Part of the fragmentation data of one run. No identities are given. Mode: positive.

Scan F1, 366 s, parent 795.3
| m/z | rel. int. |
|---|---|
| 164.9 | 169 |
| 168.7 | 172 |
| 184.0 | 349 |
| 235.1 | 176 |
| 341.1 | 198 |
| 370.1 | 176 |
| 437.1 | 180 |
| 482.0 | 169 |
| 715.1 | 223 |
| 795.3 | 999 |

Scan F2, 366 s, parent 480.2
| m/z | rel. int. |
|---|---|
| 104.1 | 474 |
| 117.0 | 440 |
| 125.0 | 440 |
| 135.1 | 432 |
| 153.1 | 457 |
| 167.9 | 610 |
| 184.0 | 999 |
| 336.9 | 618 |
| 339.2 | 847 |
| 340.2 | 711 |

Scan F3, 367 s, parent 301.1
| m/z | rel. int. |
|---|---|
| 67.3 | 344 |
| 97.0 | 305 |
| 119.1 | 327 |
| 139.1 | 372 |
| 150.0 | 299 |
| 154.9 | 418 |
| 191.8 | 305 |
| 260.8 | 305 |
| 261.0 | 598 |
| 297.0 | 999 |

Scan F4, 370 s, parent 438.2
| m/z | rel. int. |
|---|---|
| 119.0 | 60 |
| 155.0 | 105 |
| 250.3 | 53 |
| 266.2 | 999 |
| 267.2 | 253 |
| 284.2 | 219 |
| 285.2 | 67 |
| 300.6 | 48 |
| 322.3 | 49 |
| 438.1 | 82 |

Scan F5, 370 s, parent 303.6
| m/z | rel. int. |
|---|---|
| 104.1 | 532 |
| 113.0 | 552 |
| 120.5 | 421 |
| 138.5 | 651 |
| 139.0 | 427 |
| 157.5 | 532 |
| 166.5 | 513 |
| 177.6 | 460 |
| 240.0 | 999 |
| 241.0 | 453 |

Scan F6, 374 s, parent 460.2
| m/z | rel. int. |
|---|---|
| 120.9 | 534 |
| 138.3 | 376 |
| 155.1 | 363 |
| 176.9 | 581 |
| 181.0 | 363 |
| 286.1 | 356 |
| 302.3 | 363 |
| 417.1 | 999 |
| 418.1 | 410 |
| 431.0 | 349 |

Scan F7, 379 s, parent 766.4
| m/z | rel. int. |
|---|---|
| 106.1 | 85 |
| 183.7 | 77 |
| 183.8 | 89 |
| 184.0 | 999 |
| 304.6 | 77 |
| 330.2 | 183 |
| 396.2 | 174 |
| 488.7 | 82 |
| 577.4 | 112 |
| 766.4 | 79 |

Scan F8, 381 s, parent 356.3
| m/z | rel. int. |
|---|---|
| 106.1 | 99 |
| 179.0 | 91 |
| 183.1 | 85 |
| 232.9 | 85 |
| 258.4 | 106 |
| 284.5 | 88 |
| 304.7 | 99 |
| 338.2 | 323 |
| 340.3 | 142 |
| 356.3 | 999 |

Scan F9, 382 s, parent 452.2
| m/z | rel. int. |
|---|---|
| 71.8 | 164 |
| 138.0 | 150 |
| 155.0 | 228 |
| 238.9 | 156 |
| 280.2 | 999 |
| 281.2 | 411 |
| 298.2 | 263 |
| 299.2 | 260 |
| 378.2 | 185 |
| 405.1 | 161 |

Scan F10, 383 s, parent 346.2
| m/z | rel. int. |
|---|---|
| 138.0 | 173 |
| 157.5 | 150 |
| 163.4 | 156 |
| 179.1 | 150 |
| 284.2 | 173 |
| 298.2 | 999 |
| 299.2 | 225 |
| 300.2 | 225 |
| 304.9 | 193 |
| 346.2 | 205 |

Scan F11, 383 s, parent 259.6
| m/z | rel. int. |
|---|---|
| 74.4 | 387 |
| 86.3 | 373 |
| 105.1 | 422 |
| 136.9 | 999 |
| 138.5 | 788 |
| 143.5 | 366 |
| 151.9 | 380 |
| 176.9 | 401 |
| 217.1 | 443 |
| 252.9 | 471 |

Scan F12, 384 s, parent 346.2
| m/z | rel. int. |
|---|---|
| 65.1 | 324 |
| 136.9 | 304 |
| 143.8 | 324 |
| 162.9 | 378 |
| 167.4 | 310 |
| 205.3 | 338 |
| 236.9 | 364 |
| 246.0 | 351 |
| 298.2 | 999 |
| 319.8 | 317 |

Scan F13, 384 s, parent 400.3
| m/z | rel. int. |
|---|---|
| 49.3 | 239 |
| 102.1 | 283 |
| 228.1 | 271 |
| 267.6 | 235 |
| 283.2 | 243 |
| 338.2 | 999 |
| 339.2 | 263 |
| 340.3 | 239 |
| 341.1 | 295 |
| 400.3 | 740 |

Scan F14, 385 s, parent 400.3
| m/z | rel. int. |
|---|---|
| 166.5 | 165 |
| 176.1 | 159 |
| 176.8 | 159 |
| 306.1 | 176 |
| 338.2 | 999 |
| 338.3 | 176 |
| 339.2 | 226 |
| 355.5 | 173 |
| 398.2 | 197 |
| 400.3 | 684 |

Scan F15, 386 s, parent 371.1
| m/z | rel. int. |
|---|---|
| 102.1 | 549 |
| 121.1 | 571 |
| 127.0 | 516 |
| 161.0 | 516 |
| 167.1 | 538 |
| 195.0 | 615 |
| 272.5 | 505 |
| 312.3 | 527 |
| 324.2 | 999 |
| 355.8 | 505 |

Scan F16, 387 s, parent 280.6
| m/z | rel. int. |
|---|---|
| 120.5 | 596 |
| 129.5 | 571 |
| 136.9 | 521 |
| 138.5 | 999 |
| 149.0 | 552 |
| 150.0 | 539 |
| 154.9 | 713 |
| 157.5 | 955 |
| 166.5 | 471 |
| 260.6 | 596 |

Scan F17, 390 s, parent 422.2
| m/z | rel. int. |
|---|---|
| 104.9 | 106 |
| 121.1 | 111 |
| 142.0 | 104 |
| 159.0 | 106 |
| 167.1 | 118 |
| 239.1 | 106 |
| 253.6 | 118 |
| 390.2 | 109 |
| 396.2 | 148 |
| 422.2 | 999 |

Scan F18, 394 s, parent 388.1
| m/z | rel. int. |
|---|---|
| 66.5 | 883 |
| 149.0 | 652 |
| 152.5 | 927 |
| 180.9 | 666 |
| 231.9 | 999 |
| 237.1 | 680 |
| 249.4 | 666 |
| 277.1 | 724 |
| 327.1 | 666 |
| 337.1 | 767 |

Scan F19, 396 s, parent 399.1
| m/z | rel. int. |
|---|---|
| 156.5 | 576 |
| 189.0 | 504 |
| 194.0 | 531 |
| 215.4 | 522 |
| 241.6 | 540 |
| 312.3 | 522 |
| 338.2 | 711 |
| 339.2 | 999 |
| 340.3 | 639 |
| 399.2 | 594 |

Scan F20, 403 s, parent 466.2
| m/z | rel. int. |
|---|---|
| 61.5 | 213 |
| 129.0 | 220 |
| 179.4 | 235 |
| 208.0 | 201 |
| 294.2 | 999 |
| 309.1 | 213 |
| 383.0 | 216 |
| 401.1 | 300 |
| 419.1 | 361 |
| 448.4 | 224 |

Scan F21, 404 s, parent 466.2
| m/z | rel. int. |
|---|---|
| 46.2 | 375 |
| 109.1 | 375 |
| 118.9 | 416 |
| 185.0 | 416 |
| 239.1 | 375 |
| 294.2 | 999 |
| 294.3 | 416 |
| 295.2 | 631 |
| 312.2 | 416 |
| 436.7 | 389 |

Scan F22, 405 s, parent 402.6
| m/z | rel. int. |
|---|---|
| 155.1 | 278 |
| 275.6 | 331 |
| 290.1 | 299 |
| 292.1 | 305 |
| 293.1 | 652 |
| 310.2 | 267 |
| 341.1 | 753 |
| 344.1 | 294 |
| 400.2 | 358 |
| 402.3 | 999 |

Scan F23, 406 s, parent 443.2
| m/z | rel. int. |
|---|---|
| 140.0 | 209 |
| 163.6 | 218 |
| 169.0 | 209 |
| 245.1 | 256 |
| 268.1 | 209 |
| 283.1 | 269 |
| 284.2 | 376 |
| 383.0 | 312 |
| 391.7 | 222 |
| 443.2 | 999 |

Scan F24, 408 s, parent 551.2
| m/z | rel. int. |
|---|---|
| 113.0 | 371 |
| 127.1 | 453 |
| 144.0 | 306 |
| 184.0 | 775 |
| 253.1 | 311 |
| 279.1 | 666 |
| 293.1 | 420 |
| 301.1 | 306 |
| 441.2 | 355 |
| 551.2 | 999 |

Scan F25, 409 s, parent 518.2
| m/z | rel. int. |
|---|---|
| 93.6 | 230 |
| 104.1 | 302 |
| 347.1 | 222 |
| 457.1 | 648 |
| 457.2 | 283 |
| 459.2 | 999 |
| 460.2 | 271 |
| 460.2 | 238 |
| 461.1 | 290 |
| 496.6 | 219 |

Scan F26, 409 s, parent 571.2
| m/z | rel. int. |
|---|---|
| 167.6 | 229 |
| 199.1 | 241 |
| 256.2 | 318 |
| 278.8 | 216 |
| 293.1 | 322 |
| 301.1 | 999 |
| 302.1 | 300 |
| 307.1 | 220 |
| 322.8 | 207 |
| 511.7 | 224 |

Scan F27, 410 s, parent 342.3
| m/z | rel. int. |
|---|---|
| 125.0 | 84 |
| 148.5 | 83 |
| 148.6 | 80 |
| 153.0 | 86 |
| 156.1 | 247 |
| 174.1 | 226 |
| 212.2 | 127 |
| 230.2 | 112 |
| 324.3 | 155 |
| 342.3 | 999 |

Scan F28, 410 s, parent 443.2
| m/z | rel. int. |
|---|---|
| 135.1 | 223 |
| 166.0 | 215 |
| 200.1 | 219 |
| 203.1 | 237 |
| 245.6 | 215 |
| 271.9 | 232 |
| 322.1 | 254 |
| 322.9 | 263 |
| 384.3 | 333 |
| 443.2 | 999 |

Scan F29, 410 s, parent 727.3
| m/z | rel. int. |
|---|---|
| 126.6 | 556 |
| 138.6 | 681 |
| 159.1 | 738 |
| 184.0 | 693 |
| 267.6 | 636 |
| 423.1 | 659 |
| 433.9 | 545 |
| 724.3 | 681 |
| 727.2 | 999 |
| 727.4 | 590 |

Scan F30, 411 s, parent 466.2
| m/z | rel. int. |
|---|---|
| 96.1 | 242 |
| 269.8 | 238 |
| 283.6 | 323 |
| 294.2 | 999 |
| 295.2 | 272 |
| 296.2 | 319 |
| 312.2 | 753 |
| 385.9 | 230 |
| 463.2 | 523 |
| 464.2 | 349 |

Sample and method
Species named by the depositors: Bryozoans and Tunicates
MS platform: maXis
Study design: Benthic interaction samples (mostly bryozoans and tunicates) were collected from ARMS plates in Moorea.
Preparation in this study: Extracted with ethyl acetate and methanol; UPLC-MS/MS on a Bruker maXis qTOF.
Extract: ethyl acetate and methanol
Method: UPLC-MS/MS qTOF maXis
Setting: ARMS plates, Moorea, Pacific Ocean
Data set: Moorea Interactions 2014 UPLC-MS/MS qTOF Maxis
MassIVE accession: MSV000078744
